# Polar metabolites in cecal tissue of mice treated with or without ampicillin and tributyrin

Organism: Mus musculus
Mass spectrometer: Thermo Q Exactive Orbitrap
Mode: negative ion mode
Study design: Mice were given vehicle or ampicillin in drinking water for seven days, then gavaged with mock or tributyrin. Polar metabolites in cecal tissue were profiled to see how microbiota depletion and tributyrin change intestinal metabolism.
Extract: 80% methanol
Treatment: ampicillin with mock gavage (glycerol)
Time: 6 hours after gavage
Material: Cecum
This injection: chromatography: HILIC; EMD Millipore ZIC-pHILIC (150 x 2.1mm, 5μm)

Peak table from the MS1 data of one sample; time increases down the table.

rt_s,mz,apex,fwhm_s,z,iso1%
326,148.052,3.5e5,7,-,-
326,159.068,3.3e5,7,-,-
326,157.051,3.2e5,9,-,-
326,171.068,3.2e5,7,-,-
326,147.068,3.2e5,7,-,-
326,136.052,3.2e5,9,-,-
326,163.062,3.1e5,7,-,-
326,150.067,3.0e5,9,-,-
326,105.046,2.8e5,7,-,-
326,108.057,2.8e5,7,-,-
326,122.036,2.7e5,9,-,-
326,90.010,2.4e5,7,-,-
326,186.078,2.3e5,7,-,-
326,202.108,2.3e5,34,-,-
326,144.057,2.0e5,7,-,-
326,172.063,1.9e5,7,-,-
326,94.981,1.8e5,78,-,-
326,146.072,1.6e5,7,-,-
326,177.078,1.6e5,7,-,-
326,175.062,1.5e5,7,-,-
326,61.008,1.4e5,11,-,-
326,149.047,1.4e5,9,-,-
326,162.067,1.4e5,7,-,-
326,213.089,1.3e5,7,-,-
326,198.078,1.3e5,9,-,-
326,116.025,1.2e5,7,-,-
326,161.083,1.2e5,9,-,-
326,135.068,1.2e5,9,-,-
326,98.025,1.2e5,485,-,-
326,93.009,1.1e5,20,-,-
326,158.047,1.1e5,7,-,-
326,94.041,1.1e5,7,-,-
326,189.078,1.0e5,9,-,-
326,160.063,1.0e5,7,-,-
326,184.063,1.0e5,7,-,-
326,187.062,1.0e5,7,-,-
326,190.073,1.0e5,7,-,-
326,200.094,9.9e4,7,-,-
326,117.021,9.6e4,6,-,-
326,162.078,9.6e4,9,-,-
326,135.031,9.5e4,7,-,-
326,174.078,9.5e4,7,-,-
326,202.073,9.0e4,7,-,-
326,89.015,8.4e4,7,-,-
326,212.094,8.2e4,7,-,-
326,133.060,8.2e4,7,-,-
326,225.089,8.0e4,7,-,-
326,160.051,8.0e4,7,-,-
326,119.036,7.9e4,7,-,-
326,119.061,7.8e4,9,-,-
326,123.068,7.7e4,7,-,-
326,210.078,7.7e4,7,-,-
326,135.056,7.5e4,7,-,-
326,110.044,7.4e4,9,-,-
326,152.046,7.2e4,17,-,-
326,173.047,7.2e4,7,-,-
326,191.057,6.6e4,11,-,-
326,148.063,6.6e4,7,-,-
326,164.083,6.0e4,21,-,-
326,156.057,5.9e4,7,-,-
326,396.010,5.6e4,20,-,-
326,199.074,5.6e4,7,-,-
326,216.089,5.5e4,9,-,-
326,158.072,5.2e4,11,-,-
326,137.047,5.2e4,7,-,-
326,379.013,4.9e4,11,-,-
326,93.046,4.7e4,7,-,-
326,79.030,4.6e4,54,-,-
326,109.052,4.4e4,9,-,-
326,151.062,4.0e4,22,-,-
326,123.031,3.9e4,7,-,-
326,227.105,3.8e4,6,-,-
326,132.020,3.5e4,7,-,-
326,196.062,3.5e4,7,-,-
326,108.033,3.5e4,6,-,-
326,205.073,3.4e4,7,-,-
326,111.056,3.4e4,21,-,-
326,445.006,3.0e5,22,1,15
326,748.112,4.6e4,19,1,37
326,514.940,4.4e4,20,-,-
326,633.139,4.1e4,22,-,-
326,477.104,3.9e4,26,1,26
328,241.072,3.6e5,24,2,24
328,430.984,5.4e4,22,-,-
328,113.061,4.6e4,13,-,-
328,167.058,3.7e4,21,-,-
328,538.972,3.5e5,20,1,18
328,620.293,1.7e5,30,-,-
328,512.943,3.6e4,24,1,28
330,397.004,3.7e5,22,1,15
330,142.957,2.6e5,24,-,-
330,124.991,1.4e5,6,-,-
330,114.936,1.2e5,9,-,-
330,206.082,4.1e4,30,-,-
330,749.011,2.1e5,11,1,29
330,544.963,5.6e4,20,-,-
330,589.031,3.4e4,24,-,-
332,173.997,1.9e5,13,-,-
332,269.045,1.4e5,13,-,-
332,261.134,7.9e4,19,-,-
332,141.019,3.7e4,7,-,-
332,617.273,1.3e5,20,1,36
332,585.341,3.9e4,22,1,33
332,613.032,3.9e4,17,-,-
332,615.028,3.7e4,17,-,-
334,270.125,5.1e4,19,-,-
334,61.024,3.3e4,15,-,-
334,585.305,4.6e4,20,-,-
334,544.268,4.0e4,24,1,31
334,522.118,3.3e4,17,-,-
335,114.936,1.2e5,6,-,-
335,247.072,6.7e4,22,-,-
335,217.017,4.4e4,17,-,-
335,350.098,4.1e4,13,-,-
335,60.962,3.5e4,24,-,-
336,517.229,7.7e4,26,-,-
336,469.136,4.7e4,22,1,28
336,526.996,3.8e4,19,-,-
337,236.093,1.9e5,19,1,18
337,61.008,1.3e5,7,-,-
337,234.064,1.1e5,24,2,28
337,322.123,3.8e4,15,-,-
337,233.039,3.3e4,24,-,-
338,507.223,3.8e4,20,1,38
339,172.098,8.4e4,22,-,-
339,227.092,3.6e4,13,-,-
339,524.999,2.8e5,20,-,-
339,453.286,1.5e5,68,1,28
339,593.273,5.0e4,19,1,39
339,507.150,4.0e4,20,-,-
341,97.066,5.2e4,24,-,-
341,363.018,3.7e4,15,-,-
341,202.073,3.6e4,20,-,-
341,520.267,8.7e4,24,1,29
341,569.273,6.9e4,18,1,32
343,61.008,1.2e5,11,-,-
343,159.103,8.0e4,19,-,-
343,132.049,4.1e4,19,-,-
343,572.326,1.1e5,24,1,38
343,526.003,4.2e4,20,-,-
345,60.977,1.4e5,13,-,-
345,95.986,4.9e4,59,-,-
345,360.239,4.2e4,18,-,-
345,609.366,5.8e4,22,1,47
345,557.310,4.8e4,20,1,31
345,496.267,3.5e4,20,-,-
346,111.009,3.0e5,39,-,-
346,227.057,3.3e4,7,-,-
347,582.340,7.5e4,30,-,-
347,593.188,4.5e4,18,1,33
348,131.071,1.0e5,28,-,-
349,536.266,9.2e4,20,1,30
350,125.024,4.1e4,47,-,-
350,377.196,3.5e4,18,-,-
351,528.263,1.2e5,43,1,35
351,725.372,6.7e4,26,-,-
351,552.240,4.2e4,22,-,-
351,459.094,4.1e4,17,-,-
352,230.997,3.7e5,13,1,11
352,72.997,2.4e5,15,-,-
352,96.960,1.1e5,26,-,-
352,110.982,6.7e4,6,-,-
352,765.443,3.6e5,26,1,56
352,581.337,1.9e5,34,-,-
352,519.244,6.0e4,24,-,-
354,69.009,1.8e5,15,-,-
354,61.008,1.3e5,7,-,-
354,111.058,9.6e4,9,-,-
354,93.009,9.0e4,9,-,-
354,110.044,4.6e4,13,-,-
354,139.051,4.1e4,35,-,-
354,579.322,1.9e5,20,1,37
354,570.309,9.8e4,20,1,34
356,204.981,1.8e5,15,-,-
356,61.008,1.1e5,6,-,-
356,133.002,4.2e4,19,-,-
356,79.957,4.1e4,11,-,-
356,273.128,4.0e4,15,-,-
356,512.269,2.0e5,33,1,29
358,66.010,2.2e5,15,-,-
358,96.057,1.6e5,6,-,-
358,116.025,1.4e5,11,-,-
358,60.977,1.3e5,17,-,-
358,172.063,1.2e5,9,-,-
358,151.012,1.1e5,19,-,-
358,177.078,9.9e4,11,-,-
358,108.040,8.9e4,9,-,-
358,150.031,8.6e4,18,-,-
358,119.025,7.6e4,17,-,-
358,123.020,7.2e4,39,-,-
358,120.020,7.0e4,17,-,-
358,79.030,6.1e4,7,-,-
358,152.046,6.0e4,13,-,-
358,115.015,6.0e4,11,-,-
358,117.929,5.9e4,43,-,-
358,194.906,5.2e4,20,-,-
358,148.063,4.9e4,9,-,-
358,85.004,4.5e4,36,-,-
358,133.060,4.4e4,13,-,-
358,80.025,4.4e4,15,-,-
